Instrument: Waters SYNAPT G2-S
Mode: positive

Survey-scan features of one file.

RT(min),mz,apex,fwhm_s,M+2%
9.16,471.072,4.8e2,4,-
9.16,252.030,4.6e2,3,-
9.17,834.199,6.7e2,16,-
9.17,376.949,3.9e2,7,-
9.20,295.122,6.3e2,9,-
9.20,447.114,4.5e2,4,-
9.21,685.173,7.5e2,10,-
9.21,337.088,5.9e2,4,-
9.21,132.017,4.9e2,6,-
9.22,835.192,4.6e2,2,-
9.23,486.483,5.1e2,6,-
9.23,337.992,4.4e2,8,-
9.25,176.069,7.1e2,11,-
9.25,237.056,4.6e2,4,-
9.26,427.068,5.0e2,8,-
9.28,463.087,4.4e2,6,-
9.28,161.059,3.9e2,10,-
9.30,337.087,6.9e2,3,-
9.30,833.201,7.6e2,24,-
9.30,447.113,4.5e2,2,-
9.30,350.102,4.0e2,4,-
9.30,907.212,4.5e2,2,-
9.30,834.188,3.8e2,6,-
9.31,338.162,5.2e2,2,-
9.31,87.091,4.8e2,7,-
9.31,311.034,3.8e2,4,-
9.31,486.480,3.8e2,4,-
9.32,136.009,6.4e2,4,-
9.32,687.170,3.8e2,3,-
9.32,217.044,4.4e2,4,-
9.32,145.028,4.0e2,2,-
9.32,980.229,4.1e2,2,-
9.33,251.016,4.7e2,3,-
9.35,761.183,4.9e2,9,-
9.35,686.168,8.7e2,3,-
9.35,319.317,4.9e2,6,-
9.35,219.079,4.9e2,3,-
9.36,685.175,7.6e2,2,-
9.36,427.057,6.8e2,1,-
9.36,321.750,4.0e2,8,-
9.36,409.050,4.2e2,6,-
9.36,908.210,4.4e2,3,-
9.36,486.486,4.2e2,1,-
9.36,980.231,4.1e2,9,-
9.36,284.323,3.8e2,1,-
9.36,322.168,3.8e2,8,-
9.37,685.169,8.5e2,2,-
9.37,835.198,4.6e2,5,-
9.37,381.124,4.2e2,5,-
9.37,255.129,8.3e2,9,-
9.37,139.999,6.1e2,4,-
9.37,362.360,4.4e2,1,-
9.37,527.040,4.1e2,1,-
9.38,132.015,5.9e2,5,-
9.38,253.026,5.2e2,4,-
9.38,107.014,5.0e2,8,-
9.38,137.004,4.4e2,2,-
9.38,350.103,3.9e2,4,-
9.38,832.207,8.1e2,2,-
9.38,364.176,5.8e2,14,-
9.39,445.079,5.4e2,1,-
9.39,136.012,4.5e2,3,-
9.40,320.152,4.1e2,6,-
9.40,239.014,3.8e2,9,-
9.40,907.218,6.0e2,12,-
9.40,761.189,4.7e2,11,-
9.47,687.168,3.8e2,4,-
9.48,62.990,4.2e2,4,-
9.48,536.142,3.8e2,9,-
9.48,334.326,5.4e2,14,-
9.48,981.233,4.3e2,2,-
9.48,182.185,3.8e2,3,-
9.49,427.068,8.3e2,2,-
9.49,233.076,5.2e2,2,-
9.51,445.075,5.6e2,7,-
9.51,150.025,4.7e2,3,-
9.51,118.001,4.5e2,2,-
9.51,337.078,3.9e2,1,-
9.51,319.316,3.8e2,3,-
9.52,908.216,5.4e2,3,-
9.52,470.326,4.2e2,1,-
9.52,515.514,4.0e2,2,-
9.52,253.026,4.6e2,3,-
9.53,834.200,6.0e2,13,-
9.53,101.004,4.4e2,9,-
9.53,253.022,4.2e2,1,-
9.53,611.158,3.8e2,11,-
9.53,131.050,4.9e2,1,-
9.54,295.121,6.5e2,19,-
9.54,305.292,5.3e2,15,-
9.54,132.017,4.4e2,2,-
9.55,471.077,3.9e2,3,-
9.55,252.028,3.8e2,3,-
9.55,237.059,3.8e2,5,-
9.56,455.100,7.3e2,10,-
9.56,361.352,7.3e2,13,-
9.56,760.176,7.1e2,2,-
9.57,250.071,7.6e2,10,-
9.57,364.177,6.0e2,2,-
9.57,907.218,4.1e2,8,-
9.57,251.063,3.9e2,2,-
9.58,313.029,4.4e2,6,-
9.58,219.080,3.8e2,3,-
9.59,761.185,5.0e2,5,-
9.59,338.162,4.4e2,9,-
9.59,447.113,5.2e2,7,-
9.67,161.049,6.6e2,7,-
9.67,251.016,6.3e2,7,-
9.67,280.114,5.2e2,5,-
9.67,145.028,4.2e2,8,-
9.69,337.090,4.6e2,6,-
9.70,240.262,4.2e2,16,-
9.70,127.019,3.8e2,9,-
9.70,161.022,3.7e2,5,-
9.71,610.157,6.9e2,10,-
9.71,908.215,5.8e2,2,-
9.71,313.026,4.0e2,8,-
9.71,455.099,6.1e2,3,-
9.71,337.079,5.9e2,1,-
9.71,511.068,5.6e2,1,-
9.71,278.709,4.4e2,3,-
9.71,980.233,4.1e2,9,-
9.71,338.161,3.8e2,9,-
9.72,237.056,7.2e2,3,-
9.72,79.054,5.1e2,3,-
9.72,163.038,7.0e2,6,-
9.72,178.056,5.6e2,4,-
9.72,350.102,5.4e2,6,-
9.72,219.007,7.4e2,9,-
9.72,216.212,6.2e2,2,-
9.72,257.193,4.2e2,2,-
9.73,686.173,6.3e2,3,-
9.74,376.949,5.3e2,5,-
9.74,833.201,6.4e2,5,-
9.75,347.168,5.2e2,9,-
9.75,252.029,4.6e2,7,-
9.75,305.290,4.2e2,2,-
9.75,147.157,6.5e2,4,-
9.75,471.072,4.3e2,10,-
9.76,81.070,6.8e2,1,-
9.76,137.004,4.8e2,1,-
9.76,486.482,4.8e2,3,-
9.76,233.077,4.7e2,4,-
9.76,253.024,4.0e2,3,-
9.76,265.042,8.1e2,1,-
9.76,409.047,4.7e2,2,-
9.76,252.026,3.8e2,2,-
9.76,342.754,4.4e2,3,-
9.77,337.992,3.7e2,7,-
9.79,205.083,3.9e2,25,-
9.80,147.044,6.4e2,5,-
9.80,134.025,3.9e2,3,-
9.80,418.051,4.4e2,11,-
9.81,239.014,3.8e2,13,-
9.81,178.053,3.8e2,4,-
9.82,219.081,5.2e2,6,-
9.82,906.216,5.9e2,8,-
9.82,161.058,4.2e2,5,-
9.82,278.711,3.9e2,1,-
9.83,834.199,7.9e2,12,-
9.83,514.507,5.8e2,4,-
9.83,255.027,5.4e2,9,-
9.83,192.071,4.5e2,8,-
9.84,233.076,3.9e2,4,-
9.89,445.072,3.8e2,5,-
9.89,536.141,4.2e2,8,-
9.89,263.050,4.1e2,14,-
9.89,117.999,3.8e2,1,-
9.90,217.044,5.5e2,6,-
9.90,907.220,4.8e2,7,-
9.91,834.204,5.9e2,5,-
9.91,427.289,7.6e2,6,-
9.91,132.014,5.0e2,2,-
9.91,136.012,4.6e2,1,-
9.91,610.155,6.6e2,13,-
9.91,147.044,6.0e2,2,-
9.92,79.054,5.4e2,7,-
9.92,136.008,5.4e2,8,-
9.92,470.329,3.9e2,7,-
9.93,250.070,7.7e2,5,-
9.93,429.104,6.6e2,23,-
9.93,257.191,6.3e2,2,-
9.93,686.168,6.3e2,9,-
9.93,832.187,4.7e2,3,-
9.93,511.071,3.9e2,4,-
9.94,427.055,5.0e2,4,-
9.96,297.139,8.4e2,4,-
9.96,252.026,4.4e2,3,-
9.97,511.067,6.1e2,6,-
9.97,163.038,6.0e2,7,-
9.97,150.023,4.3e2,4,-
9.97,322.168,4.1e2,11,-
9.97,221.075,4.0e2,4,-
9.98,342.753,4.2e2,4,-
9.99,376.951,4.5e2,3,-
9.99,255.026,4.3e2,12,-
9.99,447.114,5.1e2,8,-
9.99,62.990,4.8e2,2,-
9.99,486.481,3.9e2,7,-
9.99,908.213,5.0e2,3,-
9.99,101.004,4.6e2,6,-
10.00,252.031,4.3e2,5,-
10.00,611.156,4.1e2,13,-
10.00,150.022,3.8e2,2,-
10.00,907.214,4.9e2,4,-
10.00,834.191,4.4e2,5,-
10.00,338.160,3.9e2,3,-
10.02,136.011,6.5e2,4,-
10.02,361.355,4.8e2,3,-
10.02,610.160,5.7e2,3,-
10.02,305.292,5.1e2,9,-
10.04,238.103,4.5e2,11,-
10.04,173.172,4.3e2,13,-
10.04,147.157,5.8e2,12,-
10.04,833.196,5.2e2,4,-
10.04,132.013,3.8e2,7,-
10.05,364.791,4.3e2,3,-
10.05,233.076,5.2e2,9,-
10.05,447.113,4.5e2,5,-
10.05,239.013,4.4e2,10,-
10.06,130.131,6.8e2,4,-
10.06,343.270,4.7e2,4,-
10.06,362.357,3.8e2,2,-
10.06,132.015,4.9e2,10,-
10.06,610.161,4.6e2,6,-
10.06,238.015,3.9e2,10,-
10.06,263.054,3.9e2,4,-
10.07,163.038,5.6e2,3,-
10.07,110.025,4.1e2,3,-
10.07,224.724,4.0e2,8,-
10.07,150.023,3.8e2,4,-
10.08,350.104,4.0e2,9,-
10.08,980.232,3.8e2,1,-
10.08,278.710,5.5e2,10,-
10.08,834.201,5.0e2,10,-
10.08,321.751,6.5e2,5,-
10.15,417.044,5.0e2,5,-
10.15,194.972,4.7e2,6,-
10.15,907.221,3.8e2,10,-
10.15,87.091,5.8e2,8,-
10.16,127.019,3.8e2,1,-
10.17,906.215,4.7e2,6,-
10.17,313.027,6.7e2,4,-
10.17,253.025,4.2e2,9,-
10.17,252.026,4.1e2,7,-
10.17,347.168,5.2e2,8,-
10.17,511.069,4.7e2,3,-
10.17,178.056,4.0e2,5,-
10.19,250.070,7.6e2,10,-
10.19,300.231,7.2e2,13,-
10.19,259.252,5.7e2,10,-
10.19,194.124,4.3e2,3,-
10.19,514.507,3.8e2,3,-
10.19,279.127,8.5e2,23,-
10.19,363.192,4.3e2,4,-
10.19,156.959,4.2e2,6,-
10.21,364.787,5.8e2,3,-
10.21,350.102,4.2e2,5,-
10.21,394.992,3.8e2,4,-
10.21,337.089,6.7e2,4,-
10.21,163.038,5.6e2,14,-
10.21,686.170,5.5e2,21,-
10.21,280.111,4.9e2,6,-
10.22,190.198,7.2e2,18,-
10.23,238.021,5.7e2,3,-
10.23,471.069,3.9e2,6,-
10.24,470.325,4.4e2,3,-
10.24,514.512,4.7e2,6,-
10.24,334.325,4.3e2,13,-
10.24,237.059,3.8e2,2,-
10.26,322.253,3.9e2,1,-
10.26,687.166,3.8e2,15,-
10.26,445.071,7.1e2,4,-
10.26,137.004,4.2e2,9,-
10.27,212.133,8.4e2,13,-
10.27,384.252,7.6e2,1,-
10.27,458.453,6.5e2,7,-
10.27,906.220,4.6e2,2,-
10.27,132.017,3.9e2,4,-
10.27,150.024,5.1e2,3,-
10.27,250.072,5.1e2,2,-
10.27,118.001,4.3e2,3,-
10.27,832.211,3.9e2,7,-
10.30,302.292,4.0e2,4,-
10.33,361.352,6.5e2,36,-
10.33,238.103,3.7e2,13,-
10.36,279.129,4.5e2,6,-
10.37,428.067,5.6e2,4,-
10.38,295.122,5.9e2,3,-
10.38,451.057,5.1e2,10,-
10.38,337.080,7.4e2,4,-
10.38,429.062,4.3e2,15,-
10.39,445.074,7.6e2,4,-
10.40,319.321,4.3e2,4,-
10.40,265.040,5.9e2,3,-
10.41,428.060,8.0e2,22,-
10.42,219.081,4.5e2,8,-
10.42,337.091,4.4e2,7,-
10.43,252.026,5.0e2,1,-
10.43,455.098,5.6e2,7,-
10.43,295.123,5.4e2,3,-
10.43,761.179,4.2e2,3,-
10.44,263.099,7.3e2,2,-
10.44,319.317,6.4e2,4,-
10.44,427.286,7.6e2,3,-
10.44,176.069,7.0e2,19,-
10.44,758.177,5.8e2,3,-
10.44,342.755,5.2e2,2,-
10.48,252.018,3.9e2,3,-
10.48,322.167,5.3e2,3,-
10.49,300.231,6.1e2,4,-
10.49,295.120,4.2e2,2,-
10.49,321.234,4.2e2,3,-
10.49,391.039,5.0e2,7,-
10.49,611.159,3.7e2,5,-
10.50,338.161,4.5e2,15,-
10.50,134.025,4.5e2,2,-
10.50,428.063,7.0e2,5,-
10.50,280.111,6.2e2,2,-
10.50,471.069,3.8e2,6,-
10.51,451.058,5.4e2,24,-
10.51,906.215,5.0e2,7,-
10.51,348.979,4.6e2,10,-
10.51,321.748,4.4e2,11,-
10.51,455.101,6.7e2,4,-
10.51,198.967,3.9e2,8,-
10.52,760.193,4.0e2,5,-
10.58,252.020,6.0e2,8,-
10.58,216.213,5.3e2,15,-
10.58,253.024,4.7e2,9,-
10.61,833.202,7.1e2,5,-
10.61,362.358,3.9e2,10,-
10.61,350.100,3.8e2,13,-
10.61,343.271,7.0e2,9,-
10.61,263.048,4.7e2,10,-
10.63,295.122,6.3e2,14,-
10.64,233.008,6.9e2,27,-
10.64,410.263,6.2e2,11,-
10.64,194.972,5.6e2,12,-
10.64,429.057,4.8e2,10,-
10.64,376.950,4.5e2,3,-
10.64,238.103,4.1e2,12,-
10.65,101.004,4.8e2,11,-
10.65,342.755,4.5e2,8,-
10.65,300.732,4.2e2,6,-
10.65,908.219,4.0e2,2,-
10.66,276.276,7.8e2,5,-
10.66,257.190,5.7e2,4,-
10.66,364.177,4.9e2,4,-
10.66,237.056,6.6e2,2,-
10.66,428.064,6.2e2,6,-
10.66,252.023,5.0e2,13,-
10.67,190.198,5.5e2,1,-
10.67,347.170,4.7e2,33,-
10.67,219.008,5.6e2,9,-
10.67,834.197,5.6e2,6,-
10.67,275.017,4.9e2,4,-
10.67,417.050,7.7e2,13,-
10.68,262.054,8.0e2,43,-
10.68,173.060,4.7e2,2,-
10.68,257.194,4.7e2,4,-
10.68,131.050,4.2e2,2,-
10.68,178.055,4.2e2,2,-
10.69,124.022,4.5e2,3,-
10.69,410.050,4.2e2,9,-
10.70,319.318,7.3e2,21,-
10.70,424.241,4.4e2,2,-
10.71,238.019,5.5e2,8,-
10.71,163.038,5.3e2,8,-
10.71,463.088,3.7e2,5,-
10.71,279.128,8.5e2,10,-
10.71,250.070,7.3e2,4,-
10.71,132.015,5.1e2,12,-
10.71,117.999,4.8e2,3,-
10.71,455.100,4.1e2,4,-
10.71,686.168,6.2e2,7,-
10.71,348.983,5.1e2,5,-
10.71,833.192,4.6e2,1,-
10.71,381.201,4.1e2,22,-
10.72,561.041,5.0e2,10,-
10.72,161.049,4.8e2,6,-
10.72,364.173,4.8e2,11,-
10.72,381.124,4.2e2,8,-
10.72,832.200,6.6e2,27,-
10.72,470.329,5.6e2,5,-
10.72,376.950,4.3e2,10,-
10.72,136.011,6.5e2,7,-
10.72,514.513,5.6e2,12,-
10.72,219.062,3.7e2,6,-
10.73,300.230,7.1e2,16,-
10.73,343.773,6.4e2,4,-
10.74,441.074,4.4e2,7,-
10.74,137.005,4.1e2,5,-
10.78,391.041,5.9e2,16,-
10.78,429.101,5.6e2,6,-
10.81,759.177,4.3e2,8,-
10.81,192.069,4.2e2,3,-
10.82,158.009,4.3e2,12,-
10.83,834.207,4.2e2,8,-
10.83,458.452,4.5e2,23,-
